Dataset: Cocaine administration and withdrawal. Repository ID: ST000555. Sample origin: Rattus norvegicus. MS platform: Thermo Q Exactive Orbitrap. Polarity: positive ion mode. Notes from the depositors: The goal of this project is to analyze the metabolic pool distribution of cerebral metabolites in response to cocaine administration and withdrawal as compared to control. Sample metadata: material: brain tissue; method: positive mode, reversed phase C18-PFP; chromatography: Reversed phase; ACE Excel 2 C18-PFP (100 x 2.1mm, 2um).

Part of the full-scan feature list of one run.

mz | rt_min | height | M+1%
757.1 | 2.93 | 5.4e4 | -
715.7 | 2.93 | 5.0e4 | -
922.3 | 2.93 | 4.7e4 | 68
772.4 | 2.93 | 4.3e4 | -
924.4 | 2.93 | 4.0e4 | -
739.6 | 2.93 | 3.7e4 | -
663.6 | 2.94 | 7.3e4 | -
529.4 | 2.94 | 7.0e4 | -
142.2 | 2.94 | 6.7e4 | -
695.6 | 2.94 | 6.6e4 | -
688.7 | 2.94 | 5.7e4 | 35
741.5 | 2.94 | 5.5e4 | -
756.4 | 2.94 | 5.3e4 | -
902.2 | 2.94 | 5.0e4 | -
307.3 | 2.94 | 5.0e4 | -
911.4 | 2.94 | 4.3e4 | -
963.2 | 2.94 | 4.0e4 | -
802.0 | 2.94 | 3.8e4 | -
562.9 | 2.94 | 3.6e4 | -
710.8 | 2.94 | 3.6e4 | -
859.5 | 2.94 | 3.2e4 | -
875.6 | 2.95 | 9.3e4 | -
790.1 | 2.95 | 9.2e4 | -
752.4 | 2.95 | 8.3e4 | -
891.3 | 2.95 | 8.2e4 | -
918.7 | 2.95 | 7.9e4 | 73
884.5 | 2.95 | 7.7e4 | -
788.8 | 2.95 | 7.5e4 | -
938.5 | 2.95 | 7.4e4 | 44
587.0 | 2.95 | 7.3e4 | -
851.3 | 2.95 | 6.8e4 | -
594.0 | 2.95 | 6.8e4 | -
966.2 | 2.95 | 6.6e4 | -
233.2 | 2.95 | 6.6e4 | -
912.3 | 2.95 | 5.8e4 | -
791.5 | 2.95 | 5.2e4 | -
621.3 | 2.95 | 5.2e4 | -
850.4 | 2.95 | 4.9e4 | -
839.9 | 2.95 | 4.7e4 | -
761.7 | 2.95 | 4.6e4 | 55
415.2 | 2.95 | 4.5e4 | -
998.2 | 2.95 | 3.9e4 | -
584.9 | 2.95 | 1.4e5 | -
883.0 | 2.95 | 1.3e5 | 44
892.3 | 2.95 | 1.0e5 | -
747.9 | 2.95 | 9.5e4 | -
783.7 | 2.95 | 8.2e4 | -
890.5 | 2.95 | 7.5e4 | -
845.9 | 2.95 | 6.6e4 | -
749.8 | 2.95 | 6.5e4 | -
620.6 | 2.95 | 5.9e4 | -
563.8 | 2.95 | 5.4e4 | -
976.5 | 2.95 | 5.0e4 | -
770.8 | 2.95 | 4.7e4 | -
880.4 | 2.95 | 4.6e4 | 54
725.4 | 2.95 | 4.6e4 | -
602.7 | 2.95 | 4.4e4 | -
956.7 | 2.95 | 4.4e4 | -
933.1 | 2.95 | 4.0e4 | -
629.5 | 2.95 | 3.9e4 | -
773.4 | 2.95 | 3.7e4 | -
623.6 | 2.95 | 3.5e4 | -
612.5 | 2.96 | 1.1e5 | -
734.2 | 2.96 | 8.8e4 | -
613.7 | 2.96 | 7.8e4 | -
816.2 | 2.96 | 6.7e4 | -
713.3 | 2.96 | 5.6e4 | -
653.0 | 2.96 | 4.2e4 | -
511.7 | 2.96 | 4.1e4 | -
664.7 | 2.96 | 3.9e4 | -
779.2 | 2.96 | 3.8e4 | -
766.5 | 2.96 | 3.2e4 | -
917.8 | 2.97 | 1.4e5 | -
613.0 | 2.97 | 1.2e5 | -
733.8 | 2.97 | 5.8e4 | -
605.4 | 2.97 | 5.4e4 | -
742.0 | 2.97 | 4.2e4 | -
666.1 | 2.97 | 3.7e4 | -
511.1 | 2.97 | 1.4e5 | -
806.2 | 2.97 | 1.1e5 | 56
814.1 | 2.97 | 9.0e4 | -
863.5 | 2.97 | 7.9e4 | -
732.9 | 2.97 | 7.3e4 | -
601.5 | 2.97 | 6.3e4 | -
652.3 | 2.97 | 6.0e4 | -
671.5 | 2.97 | 5.6e4 | -
843.7 | 2.97 | 5.0e4 | -
849.3 | 2.97 | 4.8e4 | -
708.0 | 2.97 | 4.6e4 | -
943.6 | 2.97 | 4.2e4 | -
262.1 | 2.97 | 4.2e4 | -
686.1 | 2.97 | 4.2e4 | -
858.0 | 2.97 | 4.0e4 | -
917.0 | 2.97 | 4.0e4 | -
664.1 | 2.97 | 3.9e4 | -
915.1 | 2.97 | 3.9e4 | 91
913.9 | 2.97 | 3.8e4 | -
630.4 | 2.97 | 3.8e4 | -
964.0 | 2.97 | 3.4e4 | -
651.4 | 2.98 | 8.8e4 | -
869.4 | 2.98 | 7.6e4 | -
341.4 | 2.98 | 6.0e4 | -
887.0 | 2.98 | 5.6e4 | -
852.7 | 2.98 | 5.5e4 | -
210.0 | 2.98 | 5.1e4 | -
721.9 | 2.98 | 5.0e4 | -
572.8 | 2.98 | 4.9e4 | -
886.2 | 2.98 | 4.8e4 | -
925.3 | 2.98 | 4.8e4 | -
688.4 | 2.98 | 4.7e4 | -
758.7 | 2.98 | 4.5e4 | -
676.9 | 2.98 | 3.9e4 | -
444.9 | 2.98 | 3.7e4 | -
255.1 | 2.98 | 3.4e4 | -
646.4 | 2.98 | 3.4e4 | -
490.6 | 2.98 | 3.3e4 | -
254.1 | 2.99 | 8.9e4 | -
580.1 | 2.99 | 8.0e4 | -
632.6 | 2.99 | 7.8e4 | -
654.2 | 2.99 | 5.7e4 | -
669.6 | 2.99 | 5.6e4 | -
842.9 | 2.99 | 5.5e4 | -
689.1 | 2.99 | 5.1e4 | -
243.2 | 2.99 | 3.8e4 | -
830.3 | 2.99 | 3.8e4 | -
703.2 | 2.99 | 3.7e4 | -
531.9 | 2.99 | 1.5e5 | 14
800.4 | 2.99 | 1.1e5 | -
633.4 | 2.99 | 7.8e4 | -
716.3 | 2.99 | 6.1e4 | 72
653.5 | 2.99 | 5.7e4 | -
927.7 | 2.99 | 5.6e4 | -
742.6 | 2.99 | 4.8e4 | -
685.2 | 2.99 | 4.8e4 | -
636.5 | 2.99 | 4.4e4 | -
884.5 | 2.99 | 3.5e4 | -
696.1 | 3.00 | 9.5e4 | -
758.1 | 3.00 | 7.2e4 | -
637.8 | 3.00 | 7.0e4 | -
607.0 | 3.00 | 6.9e4 | -
694.4 | 3.00 | 4.9e4 | -
887.6 | 3.00 | 4.8e4 | -
692.2 | 3.00 | 4.4e4 | -
568.6 | 3.00 | 4.1e4 | -
615.8 | 3.00 | 4.0e4 | -
667.0 | 3.00 | 3.3e4 | -
812.1 | 3.01 | 5.5e4 | -
731.8 | 3.01 | 5.0e4 | -
838.2 | 3.01 | 4.8e4 | -
684.9 | 3.01 | 4.5e4 | -
738.8 | 3.01 | 4.4e4 | -
764.8 | 3.01 | 4.4e4 | -
830.7 | 3.01 | 4.2e4 | -
625.1 | 3.01 | 3.5e4 | -
478.7 | 3.01 | 3.4e4 | -
874.1 | 3.01 | 3.3e4 | -
795.8 | 3.01 | 8.0e4 | 49
813.1 | 3.01 | 6.5e4 | -
765.7 | 3.01 | 5.0e4 | -
896.5 | 3.01 | 3.1e4 | -
643.3 | 3.01 | 3.1e4 | -
787.1 | 3.02 | 1.1e5 | -
784.4 | 3.02 | 1.1e5 | -
279.2 | 3.02 | 8.2e4 | -
607.3 | 3.02 | 7.6e4 | 63
627.6 | 3.02 | 5.1e4 | 61
347.3 | 3.02 | 5.0e4 | -
967.3 | 3.02 | 5.0e4 | -
635.6 | 3.02 | 4.9e4 | -
674.2 | 3.02 | 4.7e4 | -
611.2 | 3.02 | 4.3e4 | -
631.0 | 3.02 | 3.6e4 | -
989.4 | 3.02 | 3.3e4 | -
327.7 | 3.02 | 3.3e4 | -
855.4 | 3.02 | 3.3e4 | -
789.6 | 3.02 | 3.1e4 | -
211.2 | 3.03 | 9.8e4 | -
216.2 | 3.03 | 9.3e4 | -
346.2 | 3.03 | 7.1e4 | -
619.8 | 3.03 | 5.2e4 | -
948.2 | 3.03 | 5.1e4 | -
650.2 | 3.03 | 5.0e4 | -
616.1 | 3.03 | 4.6e4 | -
825.0 | 3.03 | 4.5e4 | 38
919.2 | 3.03 | 3.7e4 | 47
462.1 | 3.03 | 3.4e4 | -
845.5 | 3.03 | 3.2e4 | -
647.8 | 3.03 | 3.2e4 | -
348.2 | 3.03 | 3.1e4 | -
495.1 | 3.03 | 7.6e4 | 24
772.0 | 3.03 | 7.3e4 | -
756.0 | 3.03 | 6.7e4 | -
605.1 | 3.03 | 5.6e4 | -
636.9 | 3.03 | 5.1e4 | -
706.2 | 3.03 | 4.8e4 | -
614.1 | 3.03 | 4.1e4 | -
358.4 | 3.03 | 3.5e4 | -
274.2 | 3.03 | 3.4e4 | -
349.2 | 3.03 | 3.4e4 | -
225.2 | 3.03 | 3.3e4 | -
